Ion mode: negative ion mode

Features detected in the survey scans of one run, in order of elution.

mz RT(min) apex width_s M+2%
569.705 18.98 5.1e0 5 -
190.870 18.98 4.1e0 4 -
134.867 18.98 3.0e0 4 -
481.739 18.98 2.0e0 6 -
153.895 18.98 2.0e0 3 -
174.884 18.98 1.6e1 6 -
150.921 18.98 1.1e1 3 -
161.901 18.98 1.0e1 5 -
117.930 18.98 8.1e0 5 -
262.864 18.99 2.6e1 4 -
231.822 18.99 3.0e0 4 -
164.899 19.00 7.1e0 5 -
261.874 19.00 6.1e0 3 -
178.978 19.01 1.1e1 4 -
722.586 19.01 3.0e0 6 -
146.938 19.02 2.6e1 3 -
307.854 19.02 2.0e1 5 -
128.886 19.02 2.0e0 4 -
573.759 19.03 2.0e0 3 -
501.735 19.03 3.0e0 3 -
320.809 19.03 2.0e0 6 -
215.878 19.04 4.1e0 5 -
206.976 19.05 2.1e1 5 -
162.988 19.05 1.7e1 5 -
159.894 19.05 1.0e1 4 -
275.026 19.05 4.1e0 4 -
429.796 19.05 4.1e0 5 -
352.853 19.06 1.6e1 7 -
118.995 19.06 8.1e0 3 -
103.925 19.07 1.4e1 8 -
207.930 19.07 3.0e0 5 -
187.939 19.07 2.0e0 6 -
152.887 19.08 5.1e0 4 -
114.953 19.08 3.0e0 6 -
173.873 19.09 2.4e1 10 -
146.891 19.09 6.0e0 3 -
171.880 19.09 4.6e0 3 -
367.823 19.09 3.0e0 3 -
162.982 19.09 1.7e1 4 -
116.928 19.09 1.4e1 8 -
128.936 19.09 4.1e0 4 -
260.862 19.09 4.1e0 5 -
326.830 19.09 3.0e0 4 -
145.928 19.10 1.1e1 4 -
218.872 19.12 1.3e1 4 -
161.899 19.12 9.1e0 3 -
401.802 19.12 4.1e0 4 -
638.670 19.12 3.8e0 5 -
146.940 19.13 2.5e1 5 -
453.793 19.13 6.1e0 5 -
118.994 19.14 7.1e0 5 -
379.803 19.14 8.1e0 6 -
129.938 19.14 5.1e0 4 -
176.849 19.14 4.1e0 5 -
574.687 19.14 3.0e0 3 -
136.910 19.15 7.1e0 7 -
118.947 19.15 6.1e0 5 -
105.935 19.15 6.0e0 3 -
455.782 19.15 5.1e0 5 -
128.932 19.15 5.1e0 3 -
103.921 19.16 1.7e1 5 -
295.842 19.16 4.1e0 3 -
130.889 19.17 3.0e0 4 -
570.721 19.18 6.1e0 3 -
303.808 19.18 2.0e0 3 -
307.851 19.19 1.2e1 6 -
379.773 19.19 5.8e0 5 -
147.890 19.19 4.1e0 3 -
296.817 19.19 4.1e0 4 -
423.776 19.19 3.0e0 6 -
135.904 19.19 2.0e0 4 -
496.731 19.20 4.1e0 4 -
148.902 19.20 4.1e0 4 -
435.715 19.20 3.0e0 4 -
364.768 19.20 2.0e0 4 -
174.954 19.20 2.0e0 5 -
183.015 19.21 1.4e1 7 -
152.899 19.21 7.1e0 4 -
363.795 19.21 4.1e0 6 -
495.738 19.21 2.0e0 4 -
146.944 19.22 2.6e1 7 -
145.934 19.22 1.4e1 7 -
259.832 19.22 3.0e0 5 -
134.990 19.25 1.2e1 12 -
105.936 19.25 9.1e0 5 -
129.883 19.25 8.1e0 5 -
117.934 19.25 6.1e0 6 -
192.934 19.25 3.0e0 7 -
160.899 19.26 9.7e0 7 -
512.749 19.26 4.1e0 4 -
138.013 19.26 3.9e0 4 -
178.982 19.27 1.1e1 3 -
469.790 19.28 1.5e1 2 -
206.974 19.29 2.1e1 6 -
218.875 19.30 1.5e1 5 -
161.896 19.30 6.8e0 4 -
334.801 19.30 4.1e0 6 -
162.896 19.31 1.7e1 8 -
103.922 19.31 1.5e1 9 -
401.814 19.31 7.1e0 7 -
537.696 19.31 6.1e0 4 -
128.934 19.31 2.0e0 5 -
162.984 19.31 2.0e1 6 -
233.922 19.31 6.1e0 3 -
174.884 19.34 1.1e1 4 -
188.937 19.34 2.0e0 4 -
542.706 19.35 3.0e0 4 -
732.599 19.35 2.0e0 5 -
262.861 19.36 1.5e1 9 -
263.866 19.36 1.3e1 5 -
158.894 19.36 9.1e0 4 -
118.997 19.36 8.1e0 7 -
264.874 19.36 3.0e0 5 -
183.016 19.38 1.5e1 5 -
159.900 19.38 1.2e1 5 -
173.872 19.39 2.1e1 4 -
156.896 19.39 9.4e0 6 -
190.872 19.39 7.1e0 8 -
129.886 19.39 5.1e0 6 -
308.846 19.39 3.0e0 5 -
146.943 19.40 2.5e1 5 -
117.937 19.40 7.1e0 4 -
461.760 19.40 3.0e0 2 -
305.861 19.41 5.1e0 4 -
142.905 19.42 2.0e0 3 -
196.866 19.42 2.0e0 4 -
263.869 19.42 9.5e0 3 -
220.830 19.43 2.0e0 5 -
100.935 19.44 7.1e0 4 -
336.845 19.44 3.0e0 4 -
656.666 19.46 4.1e0 3 -
